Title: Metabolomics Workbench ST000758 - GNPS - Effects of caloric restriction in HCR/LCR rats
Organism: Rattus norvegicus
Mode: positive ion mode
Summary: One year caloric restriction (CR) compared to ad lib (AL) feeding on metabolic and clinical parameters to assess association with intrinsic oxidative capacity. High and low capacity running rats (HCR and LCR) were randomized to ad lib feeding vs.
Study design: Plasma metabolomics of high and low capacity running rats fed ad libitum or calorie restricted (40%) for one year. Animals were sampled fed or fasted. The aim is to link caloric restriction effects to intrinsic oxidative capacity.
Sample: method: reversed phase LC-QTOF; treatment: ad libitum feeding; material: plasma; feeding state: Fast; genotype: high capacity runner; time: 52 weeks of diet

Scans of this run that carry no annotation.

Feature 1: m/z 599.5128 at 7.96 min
59.0636 / 20
231.0990 / 13
231.1484 / 1
313.2827 / 3
370.3640 / 7
384.3556 / 1
398.3863 / 5
400.3913 / 2
564.4686 / 1
597.6005 / 2
599.5099 / 100

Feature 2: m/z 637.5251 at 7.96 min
59.0629 / 47
59.0712 / 9
109.1041 / 38
148.1168 / 30
189.1662 / 34
313.2802 / 81
314.2864 / 11
364.2958 / 12
369.3524 / 100
370.3540 / 53
371.3523 / 35
557.4424 / 43
577.4554 / 44
602.5228 / 98
602.5444 / 45
620.6182 / 30

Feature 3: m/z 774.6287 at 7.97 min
165.0917 / 4
184.0724 / 16
313.2755 / 4
337.2729 / 7
369.3508 / 41
475.3391 / 10
477.3550 / 43
501.3561 / 100
503.3745 / 7
575.4962 / 35
601.5184 / 7
627.5237 / 4
714.5424 / 5
739.5739 / 6
756.5522 / 7
756.5903 / 4
756.6422 / 6
757.5958 / 77

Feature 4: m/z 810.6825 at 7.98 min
184.0728 / 31
252.2692 / 2
262.2532 / 3
264.2679 / 18
282.2804 / 2
369.3495 / 9
477.3555 / 3
575.5011 / 4
577.5170 / 3
600.6108 / 2
612.6058 / 11
630.6161 / 39
648.6251 / 4
751.5989 / 2
792.6689 / 100

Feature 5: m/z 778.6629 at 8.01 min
59.0634 / 14
369.3509 / 32
397.3824 / 5
463.3357 / 6
479.3506 / 13
480.3788 / 5
481.3500 / 55
504.3743 / 5
505.3507 / 100
507.3678 / 6
575.4996 / 83
577.5169 / 20
603.5378 / 9
743.6075 / 24
743.6423 / 5
760.6161 / 6
761.6205 / 11
776.1172 / 4

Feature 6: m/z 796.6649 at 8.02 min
184.0735 / 15
369.3523 / 100
370.3551 / 10
397.3790 / 36
439.3404 / 33
463.3390 / 92
465.3416 / 7
505.3539 / 8
523.3934 / 15
575.5026 / 42
577.5353 / 10
603.5236 / 7
701.5754 / 12
719.5625 / 8
736.5929 / 8
747.5891 / 7
761.6169 / 40
778.6462 / 7

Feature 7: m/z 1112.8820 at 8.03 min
301.2173 / 6
317.2107 / 3
319.2267 / 6
367.3345 / 3
369.3516 / 100
370.3559 / 6
535.4471 / 4
537.4252 / 5
547.4447 / 2
587.4781 / 4
669.5587 / 30
686.5497 / 5
687.5690 / 27
704.5706 / 3
705.5684 / 3
721.5931 / 5
722.6020 / 79
801.6779 / 2

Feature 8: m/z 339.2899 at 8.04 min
53.0431 / 1
69.0723 / 7
79.0532 / 2
83.0881 / 4
98.9742 / 7
114.9594 / 1
158.9970 / 21
159.0370 / 4
176.9563 / 2
177.0014 / 5
219.0202 / 31
219.0575 / 8
256.9660 / 2
279.0704 / 4
339.2894 / 100

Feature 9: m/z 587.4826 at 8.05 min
109.1007 / 3
135.1165 / 3
147.1171 / 6
217.1982 / 2
243.2070 / 3
257.1896 / 2
259.2419 / 5
313.2620 / 3
367.3350 / 5
369.3527 / 100
370.3560 / 24
552.5027 / 50
570.4195 / 3
570.4886 / 7
587.4788 / 84

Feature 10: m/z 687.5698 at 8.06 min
147.1166 / 3
161.1342 / 2
301.2177 / 5
319.2255 / 6
343.0156 / 2
367.3296 / 3
369.3496 / 100
370.3544 / 6
371.3571 / 2
669.5579 / 6
687.5650 / 62

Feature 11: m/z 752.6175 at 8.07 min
161.1324 / 4
243.2113 / 3
317.2093 / 5
331.1888 / 4
335.2219 / 5
349.2020 / 3
367.2033 / 3
367.3365 / 8
369.3499 / 100
383.3657 / 30
453.3187 / 6
479.3353 / 11
577.5150 / 16
685.5558 / 4
699.5547 / 11
717.5374 / 5
717.5788 / 9
734.6097 / 4

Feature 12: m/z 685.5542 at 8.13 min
147.1168 / 3
161.1346 / 4
221.0847 / 3
222.0876 / 2
243.2122 / 4
281.0514 / 2
287.2768 / 2
317.2108 / 29
341.0190 / 9
342.0190 / 9
355.0703 / 7
356.0692 / 7
359.0316 / 2
369.3510 / 100
429.0896 / 10
430.0909 / 19
535.4156 / 4
685.5544 / 70
